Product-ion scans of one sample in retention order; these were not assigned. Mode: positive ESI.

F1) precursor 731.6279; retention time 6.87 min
strong (>30%): 184.072
medium (5-30%): 125.000 135.005 185.075
weak (<5%): 185.037 203.086 339.291 345.239 369.931 546.470 592.536 661.831 689.027 728.522 729.589

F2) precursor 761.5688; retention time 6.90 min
strong (>30%): 184.072
medium (5-30%): 185.075 759.639

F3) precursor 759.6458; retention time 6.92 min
strong (>30%): 184.072
medium (5-30%): 125.001 759.641

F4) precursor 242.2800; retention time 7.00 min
strong (>30%): 242.282
medium (5-30%): 180.106 196.109 215.005

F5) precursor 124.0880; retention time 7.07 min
strong (>30%): 124.086
medium (5-30%): 99.558

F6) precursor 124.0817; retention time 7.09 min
strong (>30%): 83.057 116.971 119.960

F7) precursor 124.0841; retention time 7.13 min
strong (>30%): 124.087
medium (5-30%): 109.016
weak (<5%): 84.961 116.974

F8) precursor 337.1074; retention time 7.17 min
strong (>30%): 337.104
medium (5-30%): 80.949 97.068 131.001 232.980 296.087 299.240 320.157 321.924

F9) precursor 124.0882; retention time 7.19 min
strong (>30%): 124.087
medium (5-30%): 84.048
weak (<5%): 117.958

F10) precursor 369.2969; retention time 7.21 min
strong (>30%): 369.301
medium (5-30%): 85.078 105.068 109.101 113.130 115.953 124.999 161.135 162.945 184.070 251.157 268.259 293.915 302.886 309.199 315.003 350.007 350.223 352.172 353.670

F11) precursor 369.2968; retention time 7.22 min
strong (>30%): 369.296
medium (5-30%): 83.016 95.087 135.115 195.973 265.274 294.249 319.097 330.993 336.046 367.155
weak (<5%): 135.004 214.083 267.228 312.908 355.076 367.367

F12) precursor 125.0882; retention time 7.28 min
strong (>30%): 84.959 116.972 125.086

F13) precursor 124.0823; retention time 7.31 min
strong (>30%): 83.062 114.971

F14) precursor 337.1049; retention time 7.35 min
strong (>30%): 337.102
medium (5-30%): 80.949 142.062 244.054 254.870 265.057 297.158 298.985 334.250

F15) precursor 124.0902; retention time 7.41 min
strong (>30%): 124.086
medium (5-30%): 95.050

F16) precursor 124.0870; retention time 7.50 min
strong (>30%): 124.087
medium (5-30%): 115.968

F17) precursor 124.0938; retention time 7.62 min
strong (>30%): 83.062 115.963

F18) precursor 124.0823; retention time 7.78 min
strong (>30%): 114.945

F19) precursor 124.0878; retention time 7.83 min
strong (>30%): 124.086
medium (5-30%): 83.064
weak (<5%): 116.975

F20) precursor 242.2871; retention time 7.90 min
strong (>30%): 85.102 161.094 184.893 210.880 227.086 239.882
medium (5-30%): 172.057

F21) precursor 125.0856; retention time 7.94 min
strong (>30%): 125.086
medium (5-30%): 108.046 115.957 116.972

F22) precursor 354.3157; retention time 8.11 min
strong (>30%): 331.302 354.314
medium (5-30%): 91.024 95.016 99.065 113.074 117.073 131.089 135.115 137.099 184.065 202.896 242.839 285.265 303.808 310.841 311.122 313.294 329.292 331.097 331.754 349.299

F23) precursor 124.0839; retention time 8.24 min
strong (>30%): 124.086
weak (<5%): 83.064 116.973

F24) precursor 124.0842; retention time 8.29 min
strong (>30%): 124.086
medium (5-30%): 115.965 116.974
weak (<5%): 84.048 84.949 96.932 107.063

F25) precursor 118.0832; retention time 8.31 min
strong (>30%): 76.936
medium (5-30%): 94.945

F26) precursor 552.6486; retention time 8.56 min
strong (>30%): 550.628
medium (5-30%): 298.351 476.396 532.988
weak (<5%): 90.976 112.086 147.051 226.957 244.842 267.855 283.284 384.729 384.758 400.834 424.720 437.338 446.743 492.336 517.503 531.816 549.780 551.041

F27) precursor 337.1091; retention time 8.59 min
strong (>30%): 337.107
medium (5-30%): 82.947 163.908 169.031 261.972 291.116
weak (<5%): 216.087 216.134 218.865 260.856 294.991 296.151

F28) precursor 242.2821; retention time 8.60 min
strong (>30%): 242.282
medium (5-30%): 90.977 116.973 174.989 184.863 233.900
weak (<5%): 85.105 123.078 214.108

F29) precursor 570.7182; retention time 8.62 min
strong (>30%): 568.557 570.716
medium (5-30%): 80.952 96.924 104.082 140.066 190.016 282.279 285.785 300.290 312.965 313.318 328.322 336.924 343.216 344.762 346.796 380.906 400.737 402.732 414.787 550.537

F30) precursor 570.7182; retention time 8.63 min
strong (>30%): 570.722
medium (5-30%): 80.954 175.134 177.170 184.892 190.902 206.894 276.872 282.264 283.285 286.957 300.289 336.925 352.801 375.890 400.794 403.720 410.772 431.143 489.448 534.332 568.561

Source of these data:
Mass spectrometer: impact
Method: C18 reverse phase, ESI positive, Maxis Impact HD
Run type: blank
Dataset: Malawi Legume Study
